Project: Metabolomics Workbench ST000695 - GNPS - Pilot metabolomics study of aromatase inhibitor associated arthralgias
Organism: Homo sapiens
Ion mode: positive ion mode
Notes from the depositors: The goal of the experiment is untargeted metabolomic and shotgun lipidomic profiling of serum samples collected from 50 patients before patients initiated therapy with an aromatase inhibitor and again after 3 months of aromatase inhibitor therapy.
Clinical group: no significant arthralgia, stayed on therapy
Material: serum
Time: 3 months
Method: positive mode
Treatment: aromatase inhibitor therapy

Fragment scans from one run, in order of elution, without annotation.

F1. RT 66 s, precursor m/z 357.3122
[
• (59.0630;100)
• (59.0700;78)
• (227.0476;10)
• (228.0465;35)
• (283.1059;11)
• (284.1108;36)
• (284.1291;6)
• (340.1761;74)
• (357.3108;90)
]

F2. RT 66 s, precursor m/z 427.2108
[
• (59.0630;100)
• (85.0311;10)
• (119.0853;23)
• (119.0968;9)
]

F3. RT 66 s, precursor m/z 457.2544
[
• (59.0623;39)
• (119.0891;13)
• (135.0803;14)
• (156.1388;25)
• (161.1298;22)
• (337.2014;43)
• (337.2170;29)
• (355.2176;100)
• (397.2363;39)
• (422.3229;32)
]

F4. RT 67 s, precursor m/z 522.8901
[
• (74.9984;4)
• (98.9835;9)
• (105.0670;14)
• (110.9741;2)
• (318.9211;18)
• (320.9176;12)
• (449.1416;15)
• (505.2166;47)
• (522.8832;100)
]

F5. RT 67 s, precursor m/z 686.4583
[
• (230.2478;8)
• (230.2605;5)
• (272.2565;100)
• (431.0804;5)
• (686.4608;12)
]

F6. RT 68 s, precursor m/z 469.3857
[
• (104.1100;17)
• (105.1045;7)
• (133.0628;8)
• (183.8772;13)
• (184.0753;91)
• (185.0780;10)
• (273.2653;8)
• (275.2770;100)
• (415.3474;46)
• (416.3239;24)
• (433.3667;20)
• (434.3288;40)
• (451.2946;30)
• (451.3111;15)
]

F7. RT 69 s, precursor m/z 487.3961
[
• (119.0855;43)
• (195.0381;51)
• (272.2735;22)
• (281.2451;22)
• (299.2520;33)
• (317.2673;39)
• (398.3524;35)
• (416.3587;98)
• (434.3603;100)
• (434.3852;61)
• (442.3250;28)
• (452.3667;37)
• (469.9744;9)
• (470.3891;47)
]

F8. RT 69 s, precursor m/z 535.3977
[
• (184.0677;6)
• (256.9700;5)
• (265.1768;10)
• (317.1881;8)
• (339.2454;17)
• (414.9536;5)
• (450.1493;29)
• (453.1862;3)
• (464.3495;3)
• (500.3686;7)
• (500.3847;22)
• (500.4020;7)
• (535.4002;100)
]

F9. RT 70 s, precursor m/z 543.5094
[
• (104.1076;26)
• (124.9992;6)
• (184.0730;100)
• (185.0771;23)
• (272.2581;89)
• (275.2765;4)
• (437.1878;11)
• (525.3173;39)
• (525.8911;8)
• (526.1773;23)
• (526.1980;8)
• (526.4162;8)
• (543.5094;40)
]

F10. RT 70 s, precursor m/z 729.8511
[
• (172.9770;12)
• (174.9784;5)
• (272.2533;21)
• (273.2608;13)
• (274.2724;26)
• (282.9423;7)
• (284.9416;4)
• (392.9191;5)
• (394.9001;6)
• (394.9211;10)
• (456.2850;11)
• (712.7729;6)
• (712.8273;100)
• (729.8568;36)
]

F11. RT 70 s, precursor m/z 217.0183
[
• (83.0502;7)
• (98.9793;20)
• (158.0197;16)
• (200.2024;27)
• (217.0189;100)
]

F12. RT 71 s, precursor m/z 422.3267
[
• (116.9665;3)
• (149.0289;4)
• (195.0364;7)
• (211.2107;5)
• (349.0909;33)
• (362.1600;6)
• (369.2738;1)
• (405.1534;4)
• (405.1693;11)
• (405.3121;6)
• (422.3241;100)
]

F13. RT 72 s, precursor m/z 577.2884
[
• (59.0626;17)
• (133.0898;5)
• (195.0333;5)
• (234.1860;2)
• (419.1841;13)
• (435.1738;1)
• (456.9402;7)
• (517.0956;10)
• (532.2502;2)
• (550.0671;2)
• (560.2858;5)
• (560.3710;1)
• (560.4129;11)
• (577.2919;100)
]

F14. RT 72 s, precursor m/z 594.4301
[
• (195.0354;15)
• (279.1632;23)
• (281.1461;7)
• (281.2482;10)
• (299.2542;20)
• (316.2881;13)
• (397.2115;10)
• (514.4001;9)
• (532.2709;18)
• (559.2824;7)
• (559.4142;10)
• (577.2805;61)
• (585.9161;15)
• (594.4293;100)
]

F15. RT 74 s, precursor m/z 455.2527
[
• (59.0634;100)
• (419.3471;4)
• (437.3065;4)
• (455.2539;85)
]

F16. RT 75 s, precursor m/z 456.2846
[
• (59.0635;13)
• (60.0663;2)
• (156.1395;21)
• (239.1462;3)
• (251.1977;1)
• (251.2111;1)
• (318.9147;2)
• (320.9221;2)
• (337.2024;3)
• (397.2056;9)
• (402.3445;5)
• (403.3146;2)
• (421.3263;1)
• (456.2852;100)
]

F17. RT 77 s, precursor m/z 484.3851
[
• (88.0787;7)
• (279.2206;8)
• (290.2635;5)
• (385.3265;7)
• (389.3300;13)
• (403.3554;25)
• (407.3467;9)
• (413.3351;25)
• (421.3718;16)
• (431.3511;46)
• (449.3638;44)
• (467.3057;5)
• (467.3716;100)
• (484.3816;92)
]

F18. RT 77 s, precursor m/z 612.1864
[
• (223.0526;4)
• (254.2531;7)
• (279.1146;8)
• (335.1765;5)
• (502.2227;4)
• (539.0992;13)
• (595.1644;65)
• (612.1921;100)
]

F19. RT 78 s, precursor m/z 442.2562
[
• (119.0861;15)
• (133.0662;13)
• (135.0789;9)
• (199.1151;8)
• (207.0996;6)
• (263.1244;13)
• (397.1976;100)
• (425.3042;5)
• (442.2572;52)
]

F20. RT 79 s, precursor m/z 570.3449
[
• (104.1079;2)
• (104.1147;1)
• (105.1097;1)
• (124.9976;1)
• (184.0728;14)
• (185.0754;3)
• (186.0779;3)
• (212.2369;2)
• (274.2719;2)
• (371.2303;2)
• (460.2098;3)
• (497.1558;1)
• (552.3316;9)
• (570.3425;100)
]

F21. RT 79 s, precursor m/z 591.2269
[
• (59.0630;9)
• (104.1089;6)
• (116.9692;8)
• (146.9816;6)
• (195.0356;100)
• (393.0898;7)
• (449.1425;4)
• (531.2383;10)
• (532.2482;66)
• (574.2258;7)
• (591.2208;18)
]

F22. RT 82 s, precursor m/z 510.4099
[
• (265.1623;8)
• (316.2918;9)
• (329.2413;26)
• (415.3573;6)
• (433.3715;10)
• (439.3414;10)
• (439.3553;13)
• (457.3644;34)
• (457.3911;14)
• (469.1475;14)
• (475.3866;100)
• (493.2565;7)
• (493.3896;88)
• (510.4081;47)
]

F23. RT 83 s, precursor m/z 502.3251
[
• (59.0631;13)
• (124.9977;4)
• (131.0855;7)
• (133.1016;4)
• (330.2794;6)
• (361.2746;100)
• (439.3217;4)
• (441.2466;4)
• (484.2792;40)
• (485.3267;8)
]

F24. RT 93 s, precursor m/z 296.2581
[
• (81.0689;3)
• (93.0687;2)
• (109.1001;7)
• (116.9656;10)
• (135.1187;6)
• (149.0235;57)
• (184.0198;4)
• (205.0895;21)
• (279.1558;6)
• (279.1894;6)
• (296.2597;100)
]

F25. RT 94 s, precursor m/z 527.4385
[
• (59.0634;21)
• (104.1052;2)
• (133.0925;2)
• (184.0671;2)
• (195.0395;1)
• (217.0176;1)
• (219.1817;4)
• (527.4392;100)
]

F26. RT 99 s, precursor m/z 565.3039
[
• (104.1051;6)
• (119.0850;15)
• (120.0855;12)
• (195.0364;40)
• (279.1178;13)
• (310.9966;11)
• (329.0031;9)
• (371.0507;100)
• (414.2010;16)
• (497.3380;5)
• (516.3245;6)
• (548.2156;15)
• (548.2736;71)
• (565.3030;10)
]

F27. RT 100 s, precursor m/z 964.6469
[
• (459.2494;9)
• (496.3355;10)
• (518.3210;100)
• (964.6545;16)
]

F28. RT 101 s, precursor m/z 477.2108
[
• (82.9884;6)
• (165.0259;31)
• (183.0482;9)
• (193.1050;13)
• (228.9871;15)
• (229.0041;71)
• (379.1262;69)
• (435.1686;100)
]

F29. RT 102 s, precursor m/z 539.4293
[
• (119.0865;6)
• (223.1644;6)
• (391.3557;16)
• (433.1233;10)
• (467.3801;12)
• (468.4156;7)
• (486.4081;8)
• (503.4082;63)
• (504.4010;53)
• (504.4143;43)
• (521.3958;11)
• (521.4184;100)
• (522.4208;24)
• (539.4267;72)
]

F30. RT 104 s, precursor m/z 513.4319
[
• (89.0608;21)
• (90.0630;4)
• (133.0855;28)
• (134.0887;10)
• (177.1118;15)
• (178.1153;4)
• (284.1804;4)
• (327.2025;100)
• (328.2047;100)
• (496.3963;42)
]

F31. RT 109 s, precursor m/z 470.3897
[
• (89.0612;8)
• (90.0647;3)
• (133.0855;7)
• (134.0910;4)
• (179.1185;3)
• (283.1724;15)
• (284.1802;23)
• (285.1797;28)
• (362.2272;5)
• (370.7361;5)
• (416.3413;3)
• (453.3022;5)
• (453.3697;26)
• (470.3937;100)
]

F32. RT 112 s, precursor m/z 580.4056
[
• (184.0727;11)
• (504.3451;6)
• (522.3547;100)
• (580.4044;13)
]

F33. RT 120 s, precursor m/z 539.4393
[
• (184.0728;11)
• (259.0133;56)
• (260.0189;19)
• (435.1680;32)
• (453.1820;61)
• (466.1852;42)
• (481.3496;92)
• (486.4206;13)
• (504.4184;100)
• (522.1937;31)
• (522.2502;18)
• (522.4191;66)
• (523.4120;9)
• (539.4432;13)
]

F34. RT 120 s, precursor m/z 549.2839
[
• (59.0637;34)
• (104.1077;5)
• (119.0856;25)
• (120.0892;9)
• (133.0655;4)
• (184.0745;16)
• (195.0345;5)
• (307.1176;5)
• (398.2046;7)
• (490.2432;21)
• (531.3584;6)
• (532.2762;100)
]

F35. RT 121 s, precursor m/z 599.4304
[
• (319.1952;95)
• (337.2057;25)
• (599.4335;100)
]

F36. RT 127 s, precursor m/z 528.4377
[
• (89.0619;4)
• (133.0848;7)
• (134.0906;2)
• (177.1128;4)
• (178.1136;3)
• (284.1968;2)
• (327.2009;8)
• (328.2055;22)
• (329.2093;23)
• (469.2573;2)
• (469.2914;3)
• (511.1949;4)
• (511.4113;10)
• (528.4378;100)
]

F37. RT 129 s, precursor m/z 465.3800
[
• (120.0478;8)
• (133.0885;21)
• (213.0519;59)
• (220.1260;9)
• (235.1510;13)
• (259.0078;17)
• (259.0184;46)
• (275.0520;10)
• (283.1694;32)
• (331.1311;24)
• (409.1053;15)
• (448.2375;100)
• (448.3543;16)
• (465.3784;12)
]

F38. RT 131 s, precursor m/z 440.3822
[
• (89.0630;12)
• (133.0860;11)
• (134.0904;11)
• (135.0925;3)
• (177.1110;6)
• (239.1495;25)
• (240.1523;53)
• (241.1547;45)
• (320.1952;3)
• (405.3378;3)
• (422.3176;3)
• (423.3579;56)
• (423.3990;6)
• (440.3834;100)
]

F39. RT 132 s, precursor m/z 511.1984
[
• (86.0980;7)
• (104.1083;27)
• (105.1121;5)
• (124.9998;4)
• (184.0733;97)
• (185.0756;22)
• (328.2913;7)
• (455.1345;29)
• (473.1508;4)
• (492.3392;9)
• (493.3456;43)
• (511.1959;100)
]

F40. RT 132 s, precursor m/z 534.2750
[
• (321.0276;7)
• (377.0892;19)
• (433.1516;100)
• (534.2749;56)
]

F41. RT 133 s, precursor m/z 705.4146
[
• (59.0643;6)
• (184.0770;12)
• (217.0201;11)
• (217.1076;3)
• (455.1454;4)
• (493.3310;8)
• (510.3570;6)
• (511.1947;21)
• (511.2238;10)
• (511.3269;2)
• (511.3509;26)
• (511.3636;10)
• (511.3923;2)
• (705.4044;100)
]

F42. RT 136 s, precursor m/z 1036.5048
[
• (397.2014;6)
• (531.2732;100)
• (548.2996;39)
• (1036.5082;28)
]

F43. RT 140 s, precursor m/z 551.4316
[
• (119.0854;20)
• (120.0899;13)
• (295.1937;100)
• (313.2051;40)
• (331.2184;5)
• (413.1874;4)
• (414.1878;6)
• (491.2195;9)
• (534.2847;91)
• (551.4353;87)
]

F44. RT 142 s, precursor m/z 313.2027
[
• (91.0566;21)
• (149.0249;39)
• (205.0886;8)
• (295.1970;100)
• (296.1894;5)
• (296.2076;14)
]

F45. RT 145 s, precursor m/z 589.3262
[
• (59.0631;11)
• (531.2819;1)
• (589.3253;100)
]

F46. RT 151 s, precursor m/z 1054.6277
[
• (524.3708;100)
]

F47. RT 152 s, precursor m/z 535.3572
[
• (195.0303;7)
• (321.2402;2)
• (330.0264;2)
• (341.1751;7)
• (431.2334;11)
• (490.3192;13)
• (506.3560;14)
• (506.3783;3)
• (524.3530;9)
• (524.3844;16)
• (535.3577;100)
]

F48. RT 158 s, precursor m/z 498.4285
[
• (89.0614;6)
• (133.0858;7)
• (175.1315;2)
• (177.1164;4)
• (178.1168;2)
• (240.1543;2)
• (283.1738;11)
• (284.1779;19)
• (285.1797;22)
• (372.9669;8)
• (390.9797;4)
• (463.3755;5)
• (481.4007;19)
• (498.4253;100)
]

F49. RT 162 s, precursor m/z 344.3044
[
• (58.0670;2)
• (152.0606;2)
• (233.0417;2)
• (251.0416;2)
• (268.3012;19)
• (327.0777;37)
• (344.3087;100)
]

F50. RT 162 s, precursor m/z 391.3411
[
• (89.0598;26)
• (133.0850;17)
• (149.0231;48)
• (151.0975;6)
• (195.0361;4)
• (195.1243;100)
• (197.0378;4)
• (207.0940;4)
• (251.0432;10)
• (391.3466;62)
]

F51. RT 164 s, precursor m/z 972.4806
[
• (581.2407;14)
• (637.3042;100)
• (654.3300;25)
• (972.4805;19)
]

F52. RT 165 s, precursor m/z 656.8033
[
• (526.1823;4)
• (527.1850;9)
• (581.2415;6)
• (582.2454;10)
• (583.2468;40)
• (637.3035;14)
• (639.3098;100)
]

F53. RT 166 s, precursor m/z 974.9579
[
• (581.2404;15)
• (582.2417;8)
• (583.2465;6)
• (637.3015;100)
• (638.3063;33)
• (639.3081;31)
• (640.3138;14)
• (654.3276;20)
• (655.3289;7)
• (659.2847;57)
• (974.9631;67)
]

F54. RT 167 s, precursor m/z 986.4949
[
• (581.2404;15)
• (637.3039;100)
• (654.3278;21)
• (659.2789;9)
• (660.2861;6)
• (675.2560;8)
• (676.2523;5)
• (682.3576;90)
• (986.4979;37)
]

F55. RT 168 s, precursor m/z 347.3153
[
• (58.0676;25)
• (89.0599;17)
• (133.0883;12)
• (151.0968;100)
• (155.1096;10)
• (172.1355;20)
• (241.0814;10)
• (263.0162;5)
• (269.3071;48)
• (287.2253;8)
• (329.2024;33)
• (330.1569;8)
• (330.1736;6)
• (330.1813;14)
]

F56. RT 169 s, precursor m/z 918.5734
[
• (525.1774;4)
• (581.2421;30)
• (637.3025;100)
• (918.5746;73)
]

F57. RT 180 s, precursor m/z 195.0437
[
• (88.9380;12)
• (114.9520;6)
• (116.9693;100)
• (134.9796;6)
]

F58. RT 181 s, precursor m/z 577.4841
[
• (119.0852;26)
• (120.0884;8)
• (133.0647;5)
• (263.1309;8)
• (264.1303;6)
• (398.2082;8)
• (412.1780;6)
• (531.2672;6)
• (532.2758;100)
• (559.4691;6)
• (577.4850;7)
]

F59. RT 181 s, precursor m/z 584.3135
[
• (159.0812;22)
• (175.0145;5)
• (231.0825;5)
• (483.1882;16)
• (539.2559;86)
• (584.3110;100)
]

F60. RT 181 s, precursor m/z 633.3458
[
• (59.0641;5)
• (103.0849;2)
• (219.1563;1)
• (491.1983;2)
• (519.2710;4)
• (532.2659;4)
• (633.3410;100)
]

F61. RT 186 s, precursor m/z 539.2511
[
• (104.1046;10)
• (107.0474;11)
• (131.0869;10)
• (144.0545;9)
• (159.0811;65)
• (175.0140;21)
• (184.0733;100)
• (195.0339;24)
• (231.0836;20)
• (253.1164;11)
• (418.8998;15)
• (418.9489;18)
• (483.1749;27)
• (522.2858;16)
]

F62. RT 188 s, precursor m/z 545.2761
[
• (165.0301;4)
• (183.0422;12)
• (229.0026;33)
• (379.1000;6)
• (435.1689;100)
• (545.2763;39)
]

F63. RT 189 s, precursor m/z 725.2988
[
• (195.0355;100)
]

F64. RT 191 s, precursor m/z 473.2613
[
• (59.0635;26)
• (116.9637;1)
• (195.0272;4)
• (195.0409;16)
• (237.0773;2)
• (279.0908;13)
• (473.2623;100)
]

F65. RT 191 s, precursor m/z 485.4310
[
• (59.0618;11)
• (83.0858;8)
• (100.1135;68)
• (101.0598;5)
• (133.0692;8)
• (195.0408;10)
• (323.2378;22)
• (324.2287;18)
• (342.2439;3)
• (384.2356;3)
• (400.2000;3)
• (485.4269;100)
]

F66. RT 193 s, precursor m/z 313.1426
[
• (91.0555;70)
• (121.0269;7)
• (149.0239;100)
• (205.0849;31)
• (296.1909;16)
]

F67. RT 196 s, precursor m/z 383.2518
[
• (323.2256;100)
• (341.2357;39)
• (359.2451;5)
• (383.2531;77)
]

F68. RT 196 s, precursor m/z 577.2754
[
• (232.9836;18)
• (250.9927;10)
• (293.0082;8)
• (517.2543;100)
• (517.3026;6)
• (532.2788;8)
• (535.2582;18)
• (559.4690;21)
]

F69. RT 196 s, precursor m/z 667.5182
[
• (309.2094;15)
• (323.2250;46)
• (327.2211;7)
• (341.2373;20)
• (383.2455;6)
• (607.4951;41)
• (625.5071;3)
• (626.0976;2)
• (667.5176;100)
]

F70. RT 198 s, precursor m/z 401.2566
[
• (71.0854;5)
• (141.0566;19)
• (160.9948;20)
• (195.0378;13)
• (287.1484;21)
• (289.0657;100)
• (312.2937;30)
• (312.3170;11)
• (323.2227;70)
• (341.2443;38)
• (343.1840;17)
• (343.2012;20)
• (378.2409;24)
• (384.2897;25)
]

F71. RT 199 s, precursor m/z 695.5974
[
• (59.0627;5)
• (217.0129;7)
• (351.3087;100)
• (411.0422;12)
• (429.0487;8)
• (635.4639;6)
• (695.5983;20)
]

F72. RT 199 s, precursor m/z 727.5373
[
• (309.2094;11)
• (323.2257;18)
• (327.2209;5)
• (341.2345;8)
• (383.2484;11)
• (443.2670;27)
• (607.4944;29)
• (625.5136;4)
• (667.5156;100)
• (685.5245;7)
• (727.5469;13)
]

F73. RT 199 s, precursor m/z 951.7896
[
• (323.2244;5)
• (607.5009;14)
• (667.5181;100)
• (951.7771;12)
]

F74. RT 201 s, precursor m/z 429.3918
[
• (59.0621;22)
• (107.0901;24)
• (165.0867;7)
• (195.0298;65)
• (195.0473;8)
• (268.2636;19)
• (366.3782;33)
• (369.2730;100)
• (371.0407;22)
• (383.3169;23)
• (383.3421;68)
• (384.3297;45)
• (411.3774;70)
• (412.2180;35)
]

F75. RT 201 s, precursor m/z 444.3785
[
• (59.0628;76)
• (310.2193;5)
• (323.2251;8)
• (323.2415;4)
• (324.2272;31)
• (341.2448;4)
• (342.2440;14)
• (384.2540;4)
• (444.3809;100)
]

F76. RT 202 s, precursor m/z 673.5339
[
• (195.0436;7)
• (329.2422;100)
• (329.3195;9)
• (367.2716;16)
• (479.3162;14)
• (548.0237;13)
• (548.0386;12)
• (590.1035;16)
• (613.1852;8)
• (613.4055;16)
• (637.4050;12)
• (637.4236;14)
• (656.2573;21)
• (673.5358;100)
]

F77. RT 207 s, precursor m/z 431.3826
[
• (116.9687;8)
• (163.1510;4)
• (175.1503;5)
• (181.1616;5)
• (193.1603;4)
• (195.0356;32)
• (209.1534;4)
• (211.1659;4)
• (228.1965;12)
• (237.0827;46)
• (244.1907;9)
• (244.2484;4)
• (396.2980;3)
• (431.3844;100)
]

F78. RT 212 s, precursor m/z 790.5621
[
• (59.0626;1)
• (124.9963;1)
• (177.0899;4)
• (184.0736;10)
• (729.2984;1)
• (772.4941;1)
• (772.5501;11)
• (790.5599;100)
]

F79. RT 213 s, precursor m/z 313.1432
[
• (91.0545;100)
• (118.0846;35)
• (149.0230;87)
• (205.0842;33)
• (296.2273;14)
• (313.1390;58)
]

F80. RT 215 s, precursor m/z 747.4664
[
• (177.0901;11)
• (276.0929;11)
• (294.1118;8)
• (400.1681;7)
• (438.1930;10)
• (506.1895;39)
• (553.2514;9)
• (562.2482;38)
• (600.2949;12)
• (618.3139;100)
• (674.3783;30)
• (674.4056;6)
• (730.4435;24)
• (747.4648;27)
]

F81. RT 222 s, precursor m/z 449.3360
[
• (59.0630;100)
• (116.9669;28)
• (153.1333;19)
• (279.2337;5)
• (376.2218;30)
• (431.0311;13)
• (431.3799;53)
• (432.3550;51)
]

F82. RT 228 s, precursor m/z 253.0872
[
• (59.0632;36)
• (116.9677;68)
• (134.9783;6)
• (195.0367;100)
• (253.0905;13)
]

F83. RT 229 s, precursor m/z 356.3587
[
• (57.0803;1)
• (59.0636;27)
• (69.0723;1)
• (97.1028;3)
• (100.0755;12)
• (165.1301;1)
• (253.1547;7)
• (298.3163;6)
• (338.3383;3)
• (339.3463;3)
• (356.3537;100)
]

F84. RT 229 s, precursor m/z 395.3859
[
• (57.0749;7)
• (95.0878;17)
• (116.9711;5)
• (123.1156;15)
• (274.9366;30)
• (377.3735;9)
• (378.3405;35)
• (395.3918;100)
]

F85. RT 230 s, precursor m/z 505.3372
[
• (59.0624;17)
• (447.3742;4)
• (496.8818;6)
• (505.3347;100)
]

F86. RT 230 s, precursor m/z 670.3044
[
• (541.1674;6)
• (597.2179;23)
• (653.2820;100)
• (653.3677;5)
• (670.3097;23)
]

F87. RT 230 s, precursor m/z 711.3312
[
• (59.0626;3)
• (711.3418;100)
]

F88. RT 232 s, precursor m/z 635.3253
[
• (163.1124;5)
• (215.1411;2)
• (219.1768;2)
• (223.0548;2)
• (279.1164;4)
• (359.1800;2)
• (361.0887;2)
• (417.1718;1)
• (467.1304;5)
• (467.1480;2)
• (523.2009;18)
• (579.2634;23)
• (599.4161;2)
• (635.3221;100)
]

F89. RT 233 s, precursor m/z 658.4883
[
• (133.0636;1)
• (177.0919;24)
• (459.2722;3)
• (598.4194;7)
• (641.4968;2)
• (656.3682;1)
• (658.4847;100)
]

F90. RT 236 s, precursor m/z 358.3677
[
• (152.0634;4)
• (228.0905;4)
• (256.9689;10)
• (274.9785;4)
• (340.3577;7)
• (341.0941;85)
• (358.3663;100)
]

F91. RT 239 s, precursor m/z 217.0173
[
• (55.0575;2)
• (83.0493;4)
• (155.0718;5)
• (217.0193;100)
]
